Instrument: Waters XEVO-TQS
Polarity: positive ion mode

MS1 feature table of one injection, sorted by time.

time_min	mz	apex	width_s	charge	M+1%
8.30	333.018	1.2e7	21	-	-
8.30	119.016	1.2e7	24	-	-
8.32	317.011	1.3e7	30	-	-
8.32	316.947	1.3e7	28	-	-
8.32	317.331	1.3e7	27	-	-
8.34	600.384	1.7e7	85	-	-
8.34	600.128	1.7e7	74	-	-
8.34	600.640	1.4e7	58	-	-
8.34	151.612	1.2e7	27	-	-
8.34	125.292	1.2e7	28	-	-
8.34	133.361	1.1e7	16	-	-
8.34	259.191	1.1e7	8	-	-
8.35	810.303	1.9e7	45	-	-
8.35	136.499	1.3e7	23	-	-
8.35	274.815	1.3e7	8	-	-
8.35	110.691	1.2e7	9	-	-
8.35	259.127	1.2e7	18	-	-
8.35	136.627	1.1e7	9	-	-
8.35	259.255	1.1e7	11	-	-
8.37	122.987	1.4e7	14	-	-
8.37	317.139	1.4e7	24	-	-
8.37	258.871	1.3e7	14	-	-
8.37	248.882	1.2e7	10	-	-
8.37	333.338	1.1e7	13	-	-
8.37	69.896	1.1e7	6	-	-
8.37	146.553	1.1e7	6	-	-
8.39	810.239	1.7e7	46	-	-
8.39	138.740	1.6e7	72	-	-
8.39	600.192	1.5e7	92	-	-
8.39	152.060	1.5e7	47	-	-
8.39	151.996	1.5e7	41	-	-
8.39	151.804	1.4e7	40	-	-
8.39	151.740	1.4e7	25	-	-
8.39	152.637	1.4e7	10	-	-
8.39	151.548	1.3e7	16	-	-
8.39	258.999	1.3e7	11	-	-
8.39	151.676	1.3e7	17	-	-
8.39	215.200	1.3e7	23	-	-
8.39	333.274	1.2e7	12	-	-
8.39	274.879	1.2e7	19	-	-
8.39	163.331	1.1e7	9	-	-
8.40	810.175	1.7e7	43	-	-
8.40	175.242	1.3e7	17	-	-
8.40	177.035	1.1e7	19	-	-
8.40	214.688	1.1e7	12	-	-
8.42	810.047	1.5e7	43	-	-
8.42	275.071	1.3e7	28	-	-
8.42	810.559	1.3e7	16	-	-
8.44	810.431	1.6e7	47	-	-
8.44	600.512	1.5e7	87	-	-
8.44	152.124	1.5e7	47	-	-
8.44	174.666	1.2e7	5	-	-
8.44	317.395	1.1e7	32	-	-
8.45	152.957	1.7e7	67	-	-
8.45	175.050	1.5e7	42	-	-
8.45	152.253	1.3e7	26	-	-
8.45	174.922	1.3e7	41	-	-
8.45	268.412	1.1e7	4	-	-
8.47	136.883	1.4e7	58	-	-
8.47	174.794	1.4e7	23	-	-
8.47	124.844	1.3e7	39	-	-
8.49	138.804	1.6e7	61	-	-
8.49	137.011	1.6e7	57	-	-
8.49	137.139	1.4e7	54	-	-
8.49	275.199	1.4e7	15	-	-
8.49	259.255	1.3e7	7	-	-
8.49	205.467	1.3e7	15	-	-
8.49	137.268	1.3e7	6	-	-
8.49	118.952	1.3e7	11	-	-
8.49	274.943	1.3e7	18	-	-
8.49	275.007	1.3e7	28	-	-
8.51	152.189	1.5e7	33	-	-
8.51	138.612	1.4e7	38	-	-
8.51	810.495	1.4e7	41	-	-
8.51	136.819	1.3e7	25	-	-
8.51	259.191	1.3e7	6	-	-
8.51	119.144	1.2e7	13	-	-
8.51	144.632	1.1e7	6	-	-
8.52	153.213	1.6e7	67	-	-
8.52	139.253	1.6e7	68	-	-
8.52	174.858	1.4e7	20	-	-
8.52	135.474	1.4e7	16	-	-
8.52	295.305	1.3e7	46	-	-
8.52	174.730	1.3e7	18	-	-
8.52	57.024	1.2e7	8	-	-
8.54	278.529	1.7e7	136	-	-
8.54	163.139	1.6e7	106	-	-
8.54	167.109	1.6e7	33	-	-
8.54	153.277	1.5e7	59	-	-
8.54	174.986	1.4e7	41	-	-
8.54	151.868	1.4e7	37	-	-
8.54	295.369	1.4e7	36	-	-
8.54	294.985	1.4e7	53	-	-
8.54	91.030	1.4e7	15	-	-
8.54	809.919	1.3e7	10	-	-
8.54	164.996	1.3e7	24	-	-
8.54	275.327	1.2e7	27	-	-
8.56	138.869	1.8e7	111	-	-
8.56	278.144	1.8e7	118	-	-
8.56	153.149	1.8e7	68	-	-
